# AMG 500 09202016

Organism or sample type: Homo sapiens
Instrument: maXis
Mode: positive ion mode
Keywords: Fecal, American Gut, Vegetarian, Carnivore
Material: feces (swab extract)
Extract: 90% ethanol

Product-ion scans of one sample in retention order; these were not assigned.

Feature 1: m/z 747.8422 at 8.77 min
255.315 100
227.275 83
283.356 81
256.319 18
228.278 12

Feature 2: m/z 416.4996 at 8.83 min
416.500 100
151.124 79
191.168 19
150.116 14
123.120 8
177.147 7
152.130 6
205.191 6
122.112 5

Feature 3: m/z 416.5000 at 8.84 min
416.500 100
151.125 93
191.169 18
152.128 12
150.116 9
123.120 8
177.147 6
205.189 5
122.113 4

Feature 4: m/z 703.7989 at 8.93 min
227.274 100
283.354 99
255.314 70
228.277 15
256.318 12
199.232 4

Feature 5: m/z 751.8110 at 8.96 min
751.810 100
283.354 8
748.871 8
227.272 7
255.314 4
749.876 4
228.279 2
256.316 2
309.376 1
747.866 1
310.378 1
551.579 1
199.236 1
109.133 1

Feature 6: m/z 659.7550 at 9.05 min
283.354 100
227.272 99
255.312 79
284.357 19
228.277 14
256.316 12

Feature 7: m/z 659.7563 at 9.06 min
283.353 100
227.273 99
255.313 66
228.277 16
284.356 14
256.316 10
199.233 7

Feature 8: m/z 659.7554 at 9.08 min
283.353 100
227.273 96
255.312 47
228.276 17
284.356 17
256.317 11
199.232 10

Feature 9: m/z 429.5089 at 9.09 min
165.144 100
429.509 53
164.136 17
149.142 12
163.164 11
137.141 10
205.186 10
166.147 9
177.148 9
136.133 7
135.125 5
219.204 5

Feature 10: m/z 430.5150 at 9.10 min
430.516 100
165.143 85
164.134 14
205.187 9
121.103 7
137.139 7
163.164 6
166.147 6
191.166 5
136.132 5
149.143 4
177.147 4

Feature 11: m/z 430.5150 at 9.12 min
165.144 100
430.516 82
164.135 18
166.148 18
137.139 13
121.102 9
205.189 8
177.144 6
163.161 6
191.167 6
149.145 4
219.203 4
177.181 4

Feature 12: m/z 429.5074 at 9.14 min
165.143 100
429.507 57
163.162 16
164.133 13
136.131 12
137.141 10
119.122 9
187.171 8
191.167 7
135.123 6
121.104 6
149.143 5
145.146 5
205.187 5
317.350 5
179.162 4

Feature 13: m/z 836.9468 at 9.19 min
227.272 100
836.945 81
283.352 71
255.312 69
284.355 13
228.276 11
256.315 11
833.990 9
832.993 6

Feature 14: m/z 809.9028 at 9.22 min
809.901 100
283.353 2
284.354 1
805.947 1

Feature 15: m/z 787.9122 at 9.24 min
283.352 100
284.355 21

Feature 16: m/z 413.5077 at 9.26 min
413.506 100
109.099 42
97.097 31
123.119 9
185.190 5
255.292 5
79.082 5
201.225 4
135.159 4
131.133 3
95.117 3
171.171 3
217.221 3
98.099 3
187.204 2
81.096 2
175.206 2
231.249 2
93.100 2
209.191 2
327.391 2
353.423 2

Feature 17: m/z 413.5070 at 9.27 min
413.506 100
109.099 39
97.095 20
81.095 9
123.119 6
83.075 6
93.102 5
124.121 4
89.088 4
107.120 4
110.105 4
137.172 4
163.161 4
227.254 4
395.482 4
135.159 3
231.278 3
105.104 3
285.349 3
177.179 3
284.336 3
95.117 2

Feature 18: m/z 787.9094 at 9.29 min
283.352 100
284.356 18
255.313 8
227.271 7

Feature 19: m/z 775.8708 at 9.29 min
227.271 100
255.311 76
283.351 75
284.355 14
228.275 13
256.316 12

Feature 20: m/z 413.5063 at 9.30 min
413.507 100
109.098 22
97.096 17
110.102 5
135.166 4
147.161 4
173.190 4
98.136 3
83.073 3
81.092 3
177.185 3
191.202 3
109.132 3
83.111 2
79.081 2
240.106 2
95.117 2
287.335 2
124.124 2
166.212 2
172.176 2
217.223 2

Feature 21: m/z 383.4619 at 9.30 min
383.462 100
187.183 47
186.170 8
199.189 8
172.152 6
171.145 6
185.164 4
368.430 4
173.163 3
213.198 3
187.131 3
161.166 3
170.142 2
160.072 2
174.166 2

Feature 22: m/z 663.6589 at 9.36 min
663.659 100
439.338 96
495.419 95
607.580 90
327.180 61
383.260 55
551.500 41
608.583 34
251.124 30
440.343 28
496.426 27
552.502 15
328.182 11
384.263 10
307.206 6
147.161 6
363.283 5
609.587 4

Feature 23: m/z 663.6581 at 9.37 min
663.658 100
607.579 94
439.339 50
495.419 45
608.583 39
551.497 34
383.259 29
327.180 27
496.422 14
251.124 14
552.503 13
440.344 11
609.585 7
384.264 6
328.182 4

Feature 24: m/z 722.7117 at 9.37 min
663.658 100
495.421 99
439.341 69
664.658 54
327.181 41
496.422 39
551.497 35
607.582 29
383.254 23
328.180 21
440.345 14
608.584 14
685.648 13
552.500 13
233.107 7
665.670 7
251.127 7
311.386 6
363.286 6
308.208 5
666.674 5
553.496 4

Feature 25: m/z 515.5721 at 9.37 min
143.059 100
89.034 18
329.317 16
161.077 13
179.092 8
115.058 8
144.062 5

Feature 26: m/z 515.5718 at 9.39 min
143.060 100
89.034 18
115.057 14
329.311 9
161.075 8
145.056 7
133.071 5

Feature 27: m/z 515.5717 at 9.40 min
143.060 100
89.034 29
329.314 15
161.076 12
115.056 5
144.062 4

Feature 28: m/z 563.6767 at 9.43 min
263.317 100
97.132 72
245.300 51
83.112 42
95.115 31
81.094 31
109.135 27
265.332 27
193.218 24
111.151 24
123.155 22
175.203 21
207.240 18
179.198 18
165.178 18
161.183 17
149.178 16
135.158 15
163.198 14
121.138 14
264.323 13
137.137 13

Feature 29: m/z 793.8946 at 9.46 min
793.894 100
283.349 3
789.938 2
791.906 2
731.225 1
567.886 1
227.278 1
269.326 1
279.316 1
496.472 1
693.084 1
791.234 1
235.266 1
311.337 1
655.711 1
753.681 1
485.276 1
629.774 1
467.425 1
791.358 1
446.496 1
319.231 1

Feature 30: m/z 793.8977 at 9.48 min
793.896 100
505.563 1
270.337 1
731.740 1
269.328 1
286.273 1
284.344 1
175.187 1
509.548 1
108.115 1
287.234 1
509.521 1
791.891 1
534.687 1
552.715 1
651.722 1
607.557 1
776.956 1
79.916 1
415.349 1
572.768 1
311.265 1

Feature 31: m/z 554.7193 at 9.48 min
536.706 100
554.725 39
537.707 34
551.806 11
534.682 10
518.689 10
109.132 8
538.718 8
81.093 7
519.699 6
97.131 6
131.127 4
83.112 4

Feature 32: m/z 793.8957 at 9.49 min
793.893 100
311.385 2
772.788 1
283.352 1
269.339 1
255.308 1
789.837 1
93.097 1
535.140 1
227.265 1
770.947 1
117.126 1
228.262 1
627.803 1
213.252 1
332.272 1
673.705 1
285.353 1
95.116 1
119.122 1
776.988 1
792.106 1

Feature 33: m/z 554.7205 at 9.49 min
536.702 100
537.704 26
554.715 26
552.681 6
518.689 6
519.687 4
551.586 4
551.792 4
183.168 4

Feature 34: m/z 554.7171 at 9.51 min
536.702 100
554.719 70
537.705 28
518.689 21
551.804 13
123.151 11
538.695 8
95.119 8
151.197 7
235.211 7
552.687 7
396.359 7
336.348 6
536.473 6
83.112 6
517.587 6
96.099 6
147.162 6
206.230 5
324.167 5
133.141 5
316.326 4

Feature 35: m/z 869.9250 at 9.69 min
869.926 100
283.348 5
593.450 3
284.352 2
592.448 2
460.364 1
865.981 1
867.952 1
533.398 1
255.302 1
492.391 1
565.427 1
595.470 1
702.989 1
285.349 1
575.869 1
447.341 1
587.686 1
309.369 1
311.379 1
585.665 1
866.968 1

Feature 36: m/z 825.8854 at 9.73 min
825.886 100
283.347 4
284.353 4
821.922 1
822.933 1
309.363 1
823.908 1
822.878 1
569.562 1
824.313 1
697.194 1
168.191 1
286.357 1

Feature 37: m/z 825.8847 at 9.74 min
825.885 100
283.345 3
823.909 2
378.080 1
285.348 1
311.369 1
284.347 1
821.922 1
123.152 1
369.379 1
459.470 1

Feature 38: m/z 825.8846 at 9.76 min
825.885 100
283.351 5
255.310 2
284.348 2
821.924 1
823.899 1
310.374 1
311.385 1
822.909 1
597.621 1
569.571 1
795.443 1
531.563 1
237.283 1
309.384 1
823.839 1

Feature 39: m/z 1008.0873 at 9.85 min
311.383 100
283.344 96
312.387 19
284.347 18

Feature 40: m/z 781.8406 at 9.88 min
781.842 100
283.346 3
309.371 1
256.309 1
525.534 1
311.382 1
586.760 1
779.826 1
680.053 1
759.877 1
779.926 1
777.775 1
779.630 1
163.135 1
681.933 1

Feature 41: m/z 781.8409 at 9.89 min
781.841 100
283.341 3
604.764 1
431.356 1
284.353 1
768.864 1
779.570 1
184.129 1
743.500 1
497.510 1
325.214 1
569.548 1
779.703 1
99.111 1
766.570 1

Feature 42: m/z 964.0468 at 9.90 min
311.383 100
283.345 99
312.387 19
284.351 16

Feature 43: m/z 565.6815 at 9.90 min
265.329 100
283.340 20
81.095 15
97.131 14
247.313 13
550.710 12
248.312 12
111.150 11
93.097 11
195.229 10
95.112 8
177.214 8
199.224 8
111.112 8
227.264 7
163.194 7
191.236 7
167.196 7
99.112 7
153.171 7
171.184 7
151.196 6

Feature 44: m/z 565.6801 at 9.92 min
265.328 100
247.312 23
79.077 19
97.092 16
83.111 15
95.113 15
283.341 15
550.712 14
167.190 14
529.646 13
157.167 13
149.175 12
81.094 11
121.135 11
266.329 11
135.154 10
125.130 10
153.172 8
143.145 7
530.645 7
164.195 6
97.128 6

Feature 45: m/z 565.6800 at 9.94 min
265.329 100
247.310 26
266.331 24
283.344 22
529.650 16
109.133 15
121.136 15
83.111 15
81.094 13
149.176 13
135.152 12
125.132 11
115.110 10
123.154 9
284.357 9
195.230 8
97.127 8
550.705 8
171.191 8
83.075 7
213.244 7
95.115 6

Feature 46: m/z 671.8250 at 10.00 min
283.343 100
149.175 44
265.327 39
95.114 33
109.132 28
177.214 23
245.295 21
135.156 21
163.194 18
121.137 16
111.150 15
203.238 14
259.320 13
191.234 13
247.312 12
97.129 12
123.150 11
165.209 11
137.170 10
81.093 9
83.108 9
219.274 9

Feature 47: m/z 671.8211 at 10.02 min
283.344 100
149.174 30
163.195 24
265.327 23
95.112 21
135.157 21
151.191 18
97.130 18
284.349 16
205.252 15
121.136 14
111.151 14
177.212 14
123.152 14
247.309 13
125.166 13
139.150 12
193.249 12
109.132 12
137.170 11
81.093 11
213.245 11

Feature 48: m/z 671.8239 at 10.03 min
283.344 100
265.326 41
95.113 31
149.174 29
135.155 28
177.215 26
123.153 26
247.312 25
81.093 21
163.195 20
205.251 19
109.133 17
125.169 16
97.129 16
83.110 15
284.346 15
191.233 14
121.135 13
151.190 13
193.250 12
137.172 11
111.149 9

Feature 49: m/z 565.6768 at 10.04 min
265.326 100
283.344 24
247.310 18
266.329 16
529.644 12
550.708 11
135.155 9
95.112 8
97.128 8
153.170 8
121.135 7
81.094 7
149.173 7
109.132 7
163.192 6
111.148 6
83.108 6
157.168 5
123.150 5
125.130 5
177.211 5
185.204 5

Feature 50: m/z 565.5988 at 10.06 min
265.289 100
247.277 27
283.303 26
529.570 16
266.293 15
95.099 13
135.135 13
109.117 10
83.098 8
163.170 7
121.118 7
167.166 7
85.113 6
111.097 6
97.116 6
97.078 6
81.082 6
149.154 6
185.180 6
550.630 6
181.184 6
284.334 6

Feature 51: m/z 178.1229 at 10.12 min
178.124 100
119.050 21
133.080 19
163.110 14
161.083 12
137.961 7

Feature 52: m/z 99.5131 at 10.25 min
97.010 100
96.009 29
79.001 10
89.001 10
88.005 9
74.937 7

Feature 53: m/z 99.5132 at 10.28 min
97.010 100
96.010 85
87.006 75
88.003 48
98.011 42
79.000 25
92.951 12
90.945 12
88.953 8

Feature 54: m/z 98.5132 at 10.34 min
96.011 100
87.005 39
95.015 18
90.949 12
78.003 11
97.011 9
96.996 8
87.996 7
89.953 7

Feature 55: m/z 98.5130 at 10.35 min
96.010 100
87.005 75
97.010 39
95.011 16
86.008 10
89.992 8
88.953 8
87.123 5
78.000 4

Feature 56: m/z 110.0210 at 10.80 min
96.010 100
87.006 53
95.013 26
86.989 11
110.018 11
97.014 10
99.949 10
107.022 10

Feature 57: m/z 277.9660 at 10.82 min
231.931 100
213.922 53
169.932 38
214.917 24
185.929 23
219.934 16
254.944 16
201.919 14
253.877 14
215.909 14
223.869 13
203.941 11
195.920 10
241.883 10
232.932 10
163.042 10
205.854 10
153.129 9
162.880 9
236.011 9
236.938 9
272.928 9

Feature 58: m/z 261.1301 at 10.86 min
261.132 100
196.913 20
214.952 18
225.885 18
189.011 15
257.974 15
207.930 12
143.045 9
185.926 9
193.918 7

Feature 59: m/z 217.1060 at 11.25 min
217.107 100
131.950 24
131.978 15
159.082 13
205.002 13
148.977 8
155.069 8
92.897 6

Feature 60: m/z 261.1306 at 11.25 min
261.132 100
99.043 18
163.938 15
147.087 12
168.929 12
186.931 12
226.897 11
146.976 9
